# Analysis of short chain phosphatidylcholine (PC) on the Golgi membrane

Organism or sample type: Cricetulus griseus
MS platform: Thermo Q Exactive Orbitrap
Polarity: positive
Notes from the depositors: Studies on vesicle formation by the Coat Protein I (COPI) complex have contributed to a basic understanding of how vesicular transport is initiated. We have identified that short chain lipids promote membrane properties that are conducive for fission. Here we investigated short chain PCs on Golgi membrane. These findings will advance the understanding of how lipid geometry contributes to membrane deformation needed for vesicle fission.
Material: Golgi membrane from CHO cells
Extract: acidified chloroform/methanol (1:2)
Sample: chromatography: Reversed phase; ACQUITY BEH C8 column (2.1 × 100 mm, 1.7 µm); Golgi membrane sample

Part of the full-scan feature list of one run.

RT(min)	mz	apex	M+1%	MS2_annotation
18.08	820.6185	1.3e7	49	PC O-40:6, C48H86NO7P [M+H]+
18.08	538.5190	8.4e6	35	Cer 34:1;O2, C34H67NO3 [M+H]+
18.11	724.5276	2.2e8	45
18.11	700.5276	6.5e7	40
18.11	730.5746	2.5e7	33	C41H81NO7P+
18.11	561.5245	6.4e6	43
18.13	732.5874	4.3e7	47
18.13	798.5997	6.9e6	-
18.13	583.5083	5.6e6	43
18.15	786.6003	1.6e9	49
18.15	750.5433	1.5e8	49
18.15	605.5501	8.5e7	44	C39H74O5 [M+H-H2O]+
18.15	757.6227	1.7e7	42	SM 38:2;O2, C43H85N2O6P [M+H]+
18.15	520.3029	6.7e6	23
18.18	790.5581	1.2e8	47
18.18	748.5849	1.2e8	46
18.18	718.5403	8.4e7	45
18.18	836.6159	4.4e7	55
18.18	776.5585	2.7e7	48	C45H78NO7P [M+H]+
18.18	783.6379	1.2e7	44	SM 40:3;O2, C45H87N2O6P [M+H]+
18.18	756.5897	9.3e6	51	C43H83NO7P+
18.18	577.5192	8.7e6	39
18.18	734.6237	6.8e6	34
18.18	546.5242	5.3e6	41
18.20	669.3342	6.0e8	32
18.22	810.5999	1.1e8	57
18.22	710.5931	6.7e6	46
18.22	728.6018	6.0e6	52	HexCer 36:1;O2, C42H81NO8 [M+H]+
18.22	780.5899	5.8e6	39	C45H83NO7P+
18.25	720.5892	6.9e8	42
18.25	718.5745	6.6e8	45
18.25	816.5746	1.1e7	52	PS 38:2, C44H82NO10P [M+H]+
18.25	804.5736	8.6e6	60
18.25	540.5350	6.3e6	37
18.27	744.5553	2.2e8	47
18.27	774.6001	1.5e8	50
18.27	726.5410	4.0e7	47
18.27	631.5660	2.6e7	47
18.27	688.5277	1.7e7	41	C38H75NO7P+
18.27	603.5347	1.6e7	51
